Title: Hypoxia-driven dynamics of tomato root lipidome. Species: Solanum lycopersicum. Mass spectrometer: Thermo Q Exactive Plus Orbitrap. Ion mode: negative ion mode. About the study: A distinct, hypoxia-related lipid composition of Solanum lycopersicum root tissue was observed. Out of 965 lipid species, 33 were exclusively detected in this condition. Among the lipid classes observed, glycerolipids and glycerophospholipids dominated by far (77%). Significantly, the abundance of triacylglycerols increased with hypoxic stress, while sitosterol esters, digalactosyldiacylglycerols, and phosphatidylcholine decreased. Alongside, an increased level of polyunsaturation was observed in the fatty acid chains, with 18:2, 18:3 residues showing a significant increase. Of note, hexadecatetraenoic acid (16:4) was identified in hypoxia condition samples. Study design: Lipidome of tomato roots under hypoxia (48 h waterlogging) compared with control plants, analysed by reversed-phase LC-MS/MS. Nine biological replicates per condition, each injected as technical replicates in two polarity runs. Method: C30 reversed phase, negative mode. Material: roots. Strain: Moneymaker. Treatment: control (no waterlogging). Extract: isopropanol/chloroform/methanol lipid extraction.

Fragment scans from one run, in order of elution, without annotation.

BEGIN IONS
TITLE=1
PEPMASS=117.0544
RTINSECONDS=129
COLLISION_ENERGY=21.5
99.9243 999
100.9246 179
END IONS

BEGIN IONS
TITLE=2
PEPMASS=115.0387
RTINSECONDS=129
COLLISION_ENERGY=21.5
55.9457 12
65.0266 13
68.9942 61
69.0045 152
69.0088 184
71.0485 20
97.9296 70
99.9243 999
115.0385 19
END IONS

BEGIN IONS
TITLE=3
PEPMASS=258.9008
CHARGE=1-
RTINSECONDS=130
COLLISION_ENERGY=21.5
99.9243 43
200.8582 999
213.9113 12
END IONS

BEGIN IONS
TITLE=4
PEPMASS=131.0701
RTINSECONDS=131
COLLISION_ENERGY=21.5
85.0647 145
87.0435 268
99.9244 479
113.9250 999
131.0700 310
END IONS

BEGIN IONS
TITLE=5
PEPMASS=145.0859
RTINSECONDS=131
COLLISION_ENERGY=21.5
55.9532 12
83.0487 38
99.0802 20
99.9245 88
100.9322 735
101.0595 20
101.9325 72
115.9193 999
116.9195 116
116.9272 59
END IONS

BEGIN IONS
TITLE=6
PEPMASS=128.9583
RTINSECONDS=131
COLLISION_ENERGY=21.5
52.9822 288
65.0804 279
84.9835 471
85.0281 999
99.9243 831
END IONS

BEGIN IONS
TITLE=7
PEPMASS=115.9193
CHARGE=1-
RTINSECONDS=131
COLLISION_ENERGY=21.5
99.9243 111
115.9193 999
END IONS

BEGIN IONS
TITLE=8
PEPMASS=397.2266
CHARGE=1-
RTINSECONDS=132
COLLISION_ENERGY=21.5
207.1372 21
211.1191 21
219.9140 20
397.2264 999
END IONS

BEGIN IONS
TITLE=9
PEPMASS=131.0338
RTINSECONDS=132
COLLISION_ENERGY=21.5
59.0124 55
85.0644 143
87.0437 359
98.9376 70
99.9244 476
113.0230 60
113.9248 999
126.0665 47
131.0336 208
END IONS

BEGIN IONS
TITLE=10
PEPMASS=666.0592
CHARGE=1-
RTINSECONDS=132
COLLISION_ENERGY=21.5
54.9897 25
70.9646 150
74.0084 48
214.1302 28
603.0750 32
623.9580 28
666.0600 999
END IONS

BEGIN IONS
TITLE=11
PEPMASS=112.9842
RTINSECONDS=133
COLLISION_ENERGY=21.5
68.9942 999
71.0288 11
112.9842 101
END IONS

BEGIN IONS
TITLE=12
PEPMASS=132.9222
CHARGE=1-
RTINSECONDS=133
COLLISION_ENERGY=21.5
100.9321 76
115.9193 999
116.9194 49
132.9222 182
END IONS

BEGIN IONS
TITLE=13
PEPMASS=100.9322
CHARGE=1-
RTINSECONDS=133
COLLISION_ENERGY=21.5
99.9243 344
100.8978 7
100.9245 408
100.9321 999
END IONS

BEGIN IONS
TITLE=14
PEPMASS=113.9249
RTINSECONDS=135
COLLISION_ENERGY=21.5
68.9942 173
69.9975 178
76.0088 10
97.9298 121
113.9248 999
END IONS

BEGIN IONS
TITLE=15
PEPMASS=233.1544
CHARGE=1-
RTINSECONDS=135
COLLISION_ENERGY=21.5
60.0782 5
83.0489 7
97.0639 9
111.9533 6
129.0173 6
159.0644 11
177.9124 5
188.9426 8
233.1543 999
END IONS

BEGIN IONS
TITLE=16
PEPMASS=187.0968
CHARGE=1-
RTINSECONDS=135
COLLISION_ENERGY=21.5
97.9300 27
99.9243 38
113.9251 32
116.9274 42
125.0959 495
142.8966 27
143.8973 41
158.8914 76
159.8928 84
187.0968 999
END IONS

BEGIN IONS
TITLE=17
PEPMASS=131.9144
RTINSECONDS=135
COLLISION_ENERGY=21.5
70.8889 47
99.9242 79
100.9324 49
115.9193 999
END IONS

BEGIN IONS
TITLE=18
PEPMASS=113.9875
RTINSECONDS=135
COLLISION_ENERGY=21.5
63.0154 37
64.0157 48
68.9942 999
69.9976 885
97.9299 434
113.9880 200
END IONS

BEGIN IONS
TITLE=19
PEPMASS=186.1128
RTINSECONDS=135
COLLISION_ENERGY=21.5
116.9277 45
125.0959 650
139.8887 64
141.9037 40
142.8969 58
158.8922 112
186.1127 999
END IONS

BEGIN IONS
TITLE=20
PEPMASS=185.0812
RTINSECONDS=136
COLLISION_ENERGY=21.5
95.0131 70
99.9244 105
123.0798 184
125.0958 131
140.8665 96
140.8984 241
141.0907 999
156.8936 449
178.7792 76
185.0813 792
END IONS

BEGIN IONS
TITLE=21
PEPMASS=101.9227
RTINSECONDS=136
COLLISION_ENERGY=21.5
83.9294 14
99.9243 999
101.9227 334
END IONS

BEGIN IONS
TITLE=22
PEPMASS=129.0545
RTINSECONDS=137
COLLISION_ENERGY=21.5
84.9836 526
85.0278 779
99.9243 999
129.0543 556
END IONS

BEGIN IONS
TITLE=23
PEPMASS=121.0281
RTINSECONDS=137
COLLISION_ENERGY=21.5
70.9483 126
94.0282 35
121.0281 999
END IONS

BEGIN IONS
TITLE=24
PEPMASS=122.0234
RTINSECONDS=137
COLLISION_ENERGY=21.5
54.0215 58
71.0115 135
71.0157 243
89.9642 61
94.0285 307
104.0330 55
122.0233 999
END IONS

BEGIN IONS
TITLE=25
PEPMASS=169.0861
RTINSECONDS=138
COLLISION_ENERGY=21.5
98.8751 33
107.0489 41
118.1561 33
125.0596 43
125.0958 999
169.0863 275
END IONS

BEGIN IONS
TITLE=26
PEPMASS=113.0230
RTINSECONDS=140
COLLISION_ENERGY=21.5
68.9942 999
END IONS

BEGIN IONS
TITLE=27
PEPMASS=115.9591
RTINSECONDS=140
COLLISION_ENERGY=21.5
70.2224 134
99.9243 999
115.9587 57
END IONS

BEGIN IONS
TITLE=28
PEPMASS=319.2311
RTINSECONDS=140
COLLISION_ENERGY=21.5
59.0158 19
70.9945 32
70.9987 87
115.1096 20
175.8410 21
181.8934 19
243.8154 22
319.2311 999
END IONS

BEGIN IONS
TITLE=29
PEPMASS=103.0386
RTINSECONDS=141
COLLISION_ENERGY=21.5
57.0330 495
59.0122 98
99.9243 123
100.9245 999
103.0386 334
END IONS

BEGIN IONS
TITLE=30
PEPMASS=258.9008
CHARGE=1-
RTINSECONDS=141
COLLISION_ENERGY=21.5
99.9242 42
200.8582 999
END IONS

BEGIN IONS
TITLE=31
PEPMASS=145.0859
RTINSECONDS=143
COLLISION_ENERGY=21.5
83.0487 19
99.9242 109
100.9322 792
101.0593 27
101.9324 83
115.9194 999
116.9193 106
116.9271 51
145.0862 19
END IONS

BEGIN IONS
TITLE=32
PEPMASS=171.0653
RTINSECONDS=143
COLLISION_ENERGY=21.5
97.9296 77
98.9379 92
99.9456 68
109.0648 111
113.9247 153
114.9327 210
115.9196 86
127.0752 999
127.1118 186
171.0654 309
END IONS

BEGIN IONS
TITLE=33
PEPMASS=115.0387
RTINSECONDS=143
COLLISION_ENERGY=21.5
52.9132 11
68.9941 62
97.9301 73
99.9243 999
END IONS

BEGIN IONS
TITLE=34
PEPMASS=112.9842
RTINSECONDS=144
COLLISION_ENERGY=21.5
68.9942 999
112.9842 102
END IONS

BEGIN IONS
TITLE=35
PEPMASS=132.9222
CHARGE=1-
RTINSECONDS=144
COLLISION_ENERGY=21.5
100.9321 78
115.9193 999
116.9194 44
132.9222 191
END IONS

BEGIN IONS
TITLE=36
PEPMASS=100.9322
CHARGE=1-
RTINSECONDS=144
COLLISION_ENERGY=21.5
99.9243 303
100.9246 375
100.9321 999
100.9602 5
END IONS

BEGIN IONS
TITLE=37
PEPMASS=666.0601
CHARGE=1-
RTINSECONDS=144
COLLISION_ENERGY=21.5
74.0040 21
74.0085 58
221.7778 10
448.8525 13
528.7762 11
552.8282 13
666.0598 999
END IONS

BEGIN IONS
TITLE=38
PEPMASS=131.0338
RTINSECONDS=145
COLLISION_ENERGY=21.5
70.9644 234
85.0643 122
87.0436 195
98.9374 64
99.9243 415
113.9249 999
125.1602 40
131.0335 104
END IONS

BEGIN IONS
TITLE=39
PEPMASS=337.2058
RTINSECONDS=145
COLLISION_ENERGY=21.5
64.9658 17
144.9025 18
154.9792 21
246.8229 94
337.2058 999
END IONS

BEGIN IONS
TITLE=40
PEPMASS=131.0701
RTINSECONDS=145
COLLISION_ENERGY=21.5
60.9944 49
61.9688 48
85.0644 161
87.0435 345
98.9371 59
99.9243 575
113.9250 999
131.0700 257
END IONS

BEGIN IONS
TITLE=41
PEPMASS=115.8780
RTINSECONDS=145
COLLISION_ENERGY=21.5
99.9243 999
115.8782 69
END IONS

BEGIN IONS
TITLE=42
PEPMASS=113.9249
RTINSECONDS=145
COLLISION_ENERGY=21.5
60.0410 10
68.9943 188
69.9975 165
97.9299 115
113.9249 999
END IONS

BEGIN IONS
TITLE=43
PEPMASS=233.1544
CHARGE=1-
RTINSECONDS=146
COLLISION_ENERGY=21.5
83.0488 10
129.0175 6
159.0648 5
188.9409 8
233.1543 999
END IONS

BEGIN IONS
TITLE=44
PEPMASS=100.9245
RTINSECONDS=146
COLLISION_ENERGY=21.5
70.0467 76
100.9245 999
END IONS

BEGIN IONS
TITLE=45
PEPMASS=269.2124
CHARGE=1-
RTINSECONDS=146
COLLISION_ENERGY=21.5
50.0209 20
269.2121 999
END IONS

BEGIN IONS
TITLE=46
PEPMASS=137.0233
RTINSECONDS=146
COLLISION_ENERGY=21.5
93.0331 715
99.9243 187
108.0199 183
110.9305 203
137.0232 999
END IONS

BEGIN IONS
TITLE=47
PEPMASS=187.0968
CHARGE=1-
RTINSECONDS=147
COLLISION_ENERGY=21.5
99.9242 37
113.9248 50
115.9193 39
116.9270 39
125.0959 459
142.8969 54
143.8974 55
158.8917 78
159.8929 83
187.0968 999
END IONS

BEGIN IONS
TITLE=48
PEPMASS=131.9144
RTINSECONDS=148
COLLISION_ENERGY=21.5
69.6315 90
69.6359 32
99.9242 79
100.9321 63
115.9193 999
END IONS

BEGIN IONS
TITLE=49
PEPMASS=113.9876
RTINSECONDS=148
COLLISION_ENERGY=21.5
64.9751 53
68.9942 999
69.9976 800
97.9299 739
108.8676 61
113.9878 175
END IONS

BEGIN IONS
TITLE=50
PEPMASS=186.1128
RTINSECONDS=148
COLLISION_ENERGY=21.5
74.8856 25
99.9244 84
125.0959 532
139.8882 49
141.9045 37
142.0933 29
142.8966 38
158.8918 94
186.1126 999
END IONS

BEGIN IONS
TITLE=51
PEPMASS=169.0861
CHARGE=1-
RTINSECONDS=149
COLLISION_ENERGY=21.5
65.0866 27
71.0487 85
81.0412 29
86.8989 29
125.0592 41
125.0959 999
169.0860 390
END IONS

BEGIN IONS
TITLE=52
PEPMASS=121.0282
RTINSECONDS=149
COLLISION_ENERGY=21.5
52.9834 18
79.8885 17
94.0282 42
121.0281 999
END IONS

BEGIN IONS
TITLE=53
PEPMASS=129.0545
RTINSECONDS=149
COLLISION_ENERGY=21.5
63.8949 321
69.0611 317
84.9372 496
85.0280 663
99.9243 999
129.0541 825
END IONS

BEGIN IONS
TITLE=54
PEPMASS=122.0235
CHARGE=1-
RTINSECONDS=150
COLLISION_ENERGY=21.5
59.0060 56
78.9894 54
86.1085 58
94.0280 360
122.0234 999
END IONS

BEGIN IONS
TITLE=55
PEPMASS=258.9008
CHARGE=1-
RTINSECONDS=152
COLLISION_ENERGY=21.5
99.9242 42
200.8582 999
END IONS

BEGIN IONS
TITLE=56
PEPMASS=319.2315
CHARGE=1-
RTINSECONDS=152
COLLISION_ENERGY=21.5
54.9034 14
112.9847 15
164.8902 15
203.9927 13
243.8170 23
319.2312 999
END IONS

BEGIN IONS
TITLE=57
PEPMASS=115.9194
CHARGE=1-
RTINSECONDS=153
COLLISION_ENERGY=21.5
70.4159 20
99.9243 101
115.9194 999
END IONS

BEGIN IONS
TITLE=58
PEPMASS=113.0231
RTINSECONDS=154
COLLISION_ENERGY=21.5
68.9943 999
70.4052 16
END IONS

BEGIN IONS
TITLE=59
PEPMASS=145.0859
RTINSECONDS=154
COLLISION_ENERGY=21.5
83.0489 22
99.0798 11
99.9242 79
100.9322 759
101.0592 24
101.9322 85
115.9194 999
116.9195 95
116.9273 48
132.9223 16
END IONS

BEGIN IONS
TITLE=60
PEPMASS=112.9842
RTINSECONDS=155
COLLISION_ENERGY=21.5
68.9942 999
112.9842 96
END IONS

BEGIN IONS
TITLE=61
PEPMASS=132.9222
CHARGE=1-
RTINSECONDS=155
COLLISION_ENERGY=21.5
100.9322 88
115.9194 999
116.9197 53
132.9221 193
END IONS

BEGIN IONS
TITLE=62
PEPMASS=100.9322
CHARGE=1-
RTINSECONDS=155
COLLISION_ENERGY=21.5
99.9243 324
100.8980 7
100.9246 409
100.9321 999
100.9625 5
101.0232 7
END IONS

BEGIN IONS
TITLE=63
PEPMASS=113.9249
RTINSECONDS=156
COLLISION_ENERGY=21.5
61.9864 9
68.9942 161
69.9976 133
97.9299 134
110.9728 11
113.9249 999
END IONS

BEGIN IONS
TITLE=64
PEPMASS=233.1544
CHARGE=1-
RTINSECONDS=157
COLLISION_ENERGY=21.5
83.0489 13
93.0247 5
159.0651 6
188.9422 8
233.1543 999
END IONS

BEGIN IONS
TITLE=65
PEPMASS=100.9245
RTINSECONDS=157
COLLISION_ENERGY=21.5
83.9294 11
100.9246 999
END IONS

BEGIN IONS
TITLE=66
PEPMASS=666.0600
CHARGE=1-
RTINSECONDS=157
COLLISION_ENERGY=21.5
70.0449 81
70.0493 53
74.0086 55
124.1587 16
183.0206 15
252.9911 15
301.0193 15
355.0000 14
540.8881 20
666.0598 999
END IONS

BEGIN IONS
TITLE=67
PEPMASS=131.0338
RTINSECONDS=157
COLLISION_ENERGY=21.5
50.9051 51
85.0642 119
87.0437 316
99.9242 427
113.9249 999
131.0336 193
END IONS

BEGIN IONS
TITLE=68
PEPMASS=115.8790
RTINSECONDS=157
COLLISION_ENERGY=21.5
70.9653 96
99.9243 999
115.8768 51
END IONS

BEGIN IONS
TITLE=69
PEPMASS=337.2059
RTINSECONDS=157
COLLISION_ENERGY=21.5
126.1067 17
215.1845 18
222.1014 20
246.8240 84
271.3026 19
337.2055 999
END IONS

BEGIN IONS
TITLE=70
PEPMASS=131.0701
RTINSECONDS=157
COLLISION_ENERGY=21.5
85.0644 137
87.0438 287
99.9243 502
113.0229 55
113.9249 999
131.0701 212
END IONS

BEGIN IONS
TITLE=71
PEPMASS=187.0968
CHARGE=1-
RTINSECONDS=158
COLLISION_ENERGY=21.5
97.9299 31
99.9244 50
113.9248 55
115.9192 34
125.0959 486
142.8966 28
143.8976 65
158.8919 47
159.8927 93
187.0968 999
END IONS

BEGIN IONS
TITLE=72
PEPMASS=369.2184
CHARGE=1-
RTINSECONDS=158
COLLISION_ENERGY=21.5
70.5898 999
72.5239 155
233.1644 238
295.1831 261
END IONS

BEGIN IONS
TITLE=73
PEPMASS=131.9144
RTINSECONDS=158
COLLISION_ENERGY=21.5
99.9243 111
100.9257 12
100.9321 58
115.9194 999
115.9604 10
END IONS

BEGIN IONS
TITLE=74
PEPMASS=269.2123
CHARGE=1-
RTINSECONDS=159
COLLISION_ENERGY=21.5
130.9764 20
269.2123 999
END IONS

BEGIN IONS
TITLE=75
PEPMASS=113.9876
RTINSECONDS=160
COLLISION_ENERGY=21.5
59.0491 64
68.9942 999
69.9976 822
97.9299 661
113.9874 153
END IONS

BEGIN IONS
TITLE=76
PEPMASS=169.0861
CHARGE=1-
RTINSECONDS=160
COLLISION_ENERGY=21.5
72.0888 31
97.0641 51
125.0594 70
125.0958 999
126.0993 45
141.0920 33
157.0417 29
169.0859 328
END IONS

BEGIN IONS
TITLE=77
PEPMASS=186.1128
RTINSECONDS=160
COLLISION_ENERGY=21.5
99.9241 38
115.9194 35
125.0958 763
127.8884 52
139.8890 50
141.9037 51
142.8974 56
158.8918 73
169.0860 41
186.1127 999
END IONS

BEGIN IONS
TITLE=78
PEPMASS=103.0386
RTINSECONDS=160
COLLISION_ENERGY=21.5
57.0330 292
99.9246 195
100.9245 999
103.0387 318
END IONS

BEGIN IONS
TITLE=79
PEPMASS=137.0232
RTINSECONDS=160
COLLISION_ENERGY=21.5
52.9893 113
74.9734 109
93.0331 503
137.0235 999
END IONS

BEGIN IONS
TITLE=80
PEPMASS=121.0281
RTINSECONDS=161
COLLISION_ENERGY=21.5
52.9914 18
76.0771 17
94.0286 26
121.0281 999
END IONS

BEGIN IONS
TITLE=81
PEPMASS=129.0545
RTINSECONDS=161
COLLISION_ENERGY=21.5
70.9479 999
84.9370 164
84.9835 334
85.0278 391
99.9244 539
101.0229 267
129.0549 432
END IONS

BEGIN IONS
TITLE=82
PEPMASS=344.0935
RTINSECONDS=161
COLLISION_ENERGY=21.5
99.9243 643
113.9813 109
115.9192 408
144.9220 399
147.9206 112
148.9176 207
149.9357 607
193.9259 487
209.8673 245
299.0955 999
END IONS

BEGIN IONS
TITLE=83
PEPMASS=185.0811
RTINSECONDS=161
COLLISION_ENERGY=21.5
84.9700 70
99.9241 100
116.8577 71
123.0799 144
125.0959 254
139.8890 99
140.8987 257
141.0909 999
156.8942 413
185.0810 708
END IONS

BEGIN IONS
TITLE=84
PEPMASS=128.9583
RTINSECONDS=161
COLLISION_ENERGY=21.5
55.0361 80
69.0023 944
69.0067 999
84.9836 147
85.0280 215
99.9243 250
101.0225 83
103.0862 73
END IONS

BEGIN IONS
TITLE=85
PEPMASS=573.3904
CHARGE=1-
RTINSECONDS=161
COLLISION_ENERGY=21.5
57.0423 62
82.0453 23
95.9993 21
288.2927 865
513.2920 43
513.3690 999
END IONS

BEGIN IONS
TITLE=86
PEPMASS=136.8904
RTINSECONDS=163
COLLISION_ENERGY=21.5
93.0330 134
136.8905 999
END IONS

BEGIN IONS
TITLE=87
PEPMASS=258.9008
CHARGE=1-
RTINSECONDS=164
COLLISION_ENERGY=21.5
70.7802 23
70.7844 13
99.9242 46
200.8582 999
END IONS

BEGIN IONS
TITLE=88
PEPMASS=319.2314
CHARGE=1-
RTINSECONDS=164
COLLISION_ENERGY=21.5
57.9547 9
79.9524 10
79.9565 15
319.2312 999
END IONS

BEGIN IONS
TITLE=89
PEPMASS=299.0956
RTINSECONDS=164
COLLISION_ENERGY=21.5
75.0071 25
115.9196 26
116.9271 158
141.9974 25
183.8616 25
255.1064 44
299.0956 999
END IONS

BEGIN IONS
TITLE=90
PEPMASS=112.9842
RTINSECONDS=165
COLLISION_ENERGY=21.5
68.9942 999
71.1977 14
112.9842 94
END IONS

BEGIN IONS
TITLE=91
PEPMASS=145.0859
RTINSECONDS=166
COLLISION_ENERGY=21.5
83.0487 23
99.9243 93
100.9322 773
101.0593 29
101.9323 94
101.9388 15
114.0663 11
115.9194 999
116.9194 95
116.9272 47
END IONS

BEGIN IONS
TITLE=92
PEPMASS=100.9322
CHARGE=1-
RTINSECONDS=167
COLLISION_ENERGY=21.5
99.9243 353
100.9246 396
100.9322 999
100.9644 7
END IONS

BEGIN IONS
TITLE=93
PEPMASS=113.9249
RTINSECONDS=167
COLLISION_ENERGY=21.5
68.9943 200
69.9976 183
70.0363 10
97.9299 110
113.9249 999
END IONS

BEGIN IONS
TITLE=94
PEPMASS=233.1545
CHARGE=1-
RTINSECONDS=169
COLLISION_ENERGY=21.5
60.9098 7
62.0408 6
83.0485 6
97.0637 6
159.0649 7
233.1543 999
END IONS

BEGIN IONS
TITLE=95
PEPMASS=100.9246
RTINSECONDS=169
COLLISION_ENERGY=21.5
99.9243 381
100.8988 7
100.9246 461
100.9321 999
100.9621 7
100.9682 5
END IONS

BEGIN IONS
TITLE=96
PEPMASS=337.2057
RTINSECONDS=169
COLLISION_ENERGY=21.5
70.0456 53
70.0501 51
72.9764 9
75.0073 16
241.0126 10
246.8240 52
297.9625 11
337.2057 999
END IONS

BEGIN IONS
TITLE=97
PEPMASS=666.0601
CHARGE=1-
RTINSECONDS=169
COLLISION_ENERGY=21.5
70.9095 78
74.0087 51
110.8987 14
192.2160 16
540.2906 16
666.0598 999
END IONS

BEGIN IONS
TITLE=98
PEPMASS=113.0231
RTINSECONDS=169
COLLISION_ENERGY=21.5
68.9943 999
70.6033 11
END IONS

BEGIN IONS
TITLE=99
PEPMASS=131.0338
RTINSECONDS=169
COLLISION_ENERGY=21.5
85.0643 168
87.0436 309
88.8895 54
98.9378 58
99.9244 568
113.9249 999
131.0337 127
END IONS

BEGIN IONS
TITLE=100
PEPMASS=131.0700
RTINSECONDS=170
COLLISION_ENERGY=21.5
85.0644 157
87.0437 401
98.9376 70
99.9243 704
113.9249 999
131.0701 264
END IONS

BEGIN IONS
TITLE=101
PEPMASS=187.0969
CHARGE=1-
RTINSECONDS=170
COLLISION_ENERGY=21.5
99.9244 39
113.9249 50
115.9194 40
125.0959 527
126.0994 27
142.8970 33
143.8977 41
158.8923 64
159.8927 57
187.0969 999
END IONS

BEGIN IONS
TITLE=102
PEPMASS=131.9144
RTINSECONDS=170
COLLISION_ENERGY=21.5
99.9243 107
100.9257 12
100.9322 53
115.9194 999
END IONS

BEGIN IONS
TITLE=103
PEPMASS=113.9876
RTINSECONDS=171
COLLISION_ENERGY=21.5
58.9300 40
68.9943 999
69.9976 875
97.9298 583
113.9878 168
END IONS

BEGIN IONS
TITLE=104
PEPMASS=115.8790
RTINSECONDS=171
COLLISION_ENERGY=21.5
99.9244 999
115.8782 61
END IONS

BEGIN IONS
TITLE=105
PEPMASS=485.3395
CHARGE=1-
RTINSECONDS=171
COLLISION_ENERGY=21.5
53.9275 17
55.8951 14
69.9079 37
69.9121 166
143.0819 16
214.0476 20
255.2336 32
288.2928 999
405.3759 20
485.3391 322
END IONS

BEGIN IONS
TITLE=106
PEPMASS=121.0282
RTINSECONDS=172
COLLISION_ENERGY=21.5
87.8674 20
94.0283 48
121.0282 999
END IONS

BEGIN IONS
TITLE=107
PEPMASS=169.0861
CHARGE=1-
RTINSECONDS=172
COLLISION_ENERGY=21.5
71.0487 67
83.0483 33
88.9267 33
97.0645 50
125.0592 67
125.0959 999
169.0860 338
END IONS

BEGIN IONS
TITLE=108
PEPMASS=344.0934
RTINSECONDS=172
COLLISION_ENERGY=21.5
99.9245 709
100.0390 144
100.9324 117
115.9194 521
144.9225 381
147.9195 130
149.9356 476
193.9264 484
209.8684 159
299.0956 999
END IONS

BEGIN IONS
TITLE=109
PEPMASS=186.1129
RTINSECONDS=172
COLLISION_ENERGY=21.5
99.9243 48
116.9275 38
125.0958 692
127.8878 41
139.8880 41
141.9038 67
142.8972 76
143.0700 37
158.8921 99
186.1127 999
END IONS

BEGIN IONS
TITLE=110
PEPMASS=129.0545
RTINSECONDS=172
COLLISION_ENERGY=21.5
84.9836 340
85.0279 632
88.8610 233
99.9244 999
101.0233 257
129.0548 653
END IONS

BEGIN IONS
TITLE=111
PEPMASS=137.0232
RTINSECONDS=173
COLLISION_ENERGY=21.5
66.0652 163
93.0330 860
108.0202 211
137.0233 999
END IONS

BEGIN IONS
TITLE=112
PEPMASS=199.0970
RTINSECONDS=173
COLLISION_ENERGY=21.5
96.9247 291
99.9246 225
110.9417 619
123.9094 152
137.0956 202
152.9154 281
155.1066 914
156.8938 494
199.0965 999
END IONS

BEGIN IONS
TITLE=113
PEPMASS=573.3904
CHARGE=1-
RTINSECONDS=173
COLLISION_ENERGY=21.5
57.0423 54
58.9897 11
126.0281 13
200.2046 11
201.1142 11
242.0795 29
288.2927 712
433.8369 12
513.3690 999
END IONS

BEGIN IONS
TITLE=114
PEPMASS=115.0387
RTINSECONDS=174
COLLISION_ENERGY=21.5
68.9942 68
97.9299 88
99.9243 999
115.0388 17
END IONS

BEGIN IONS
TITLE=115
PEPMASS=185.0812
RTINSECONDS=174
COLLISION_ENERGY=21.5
123.0801 99
125.0958 225
139.8885 104
140.8669 106
140.8986 333
141.0910 999
156.0141 64
156.8939 463
185.0810 713
END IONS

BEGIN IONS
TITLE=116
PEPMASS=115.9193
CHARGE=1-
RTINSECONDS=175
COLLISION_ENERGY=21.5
99.9243 108
115.9194 999
END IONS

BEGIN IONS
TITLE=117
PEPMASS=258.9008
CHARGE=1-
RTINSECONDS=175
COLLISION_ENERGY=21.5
99.9242 43
200.8582 999
END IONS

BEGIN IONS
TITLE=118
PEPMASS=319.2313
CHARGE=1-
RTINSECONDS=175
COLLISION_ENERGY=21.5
51.9532 10
84.9970 10
85.8783 9
319.2313 999
END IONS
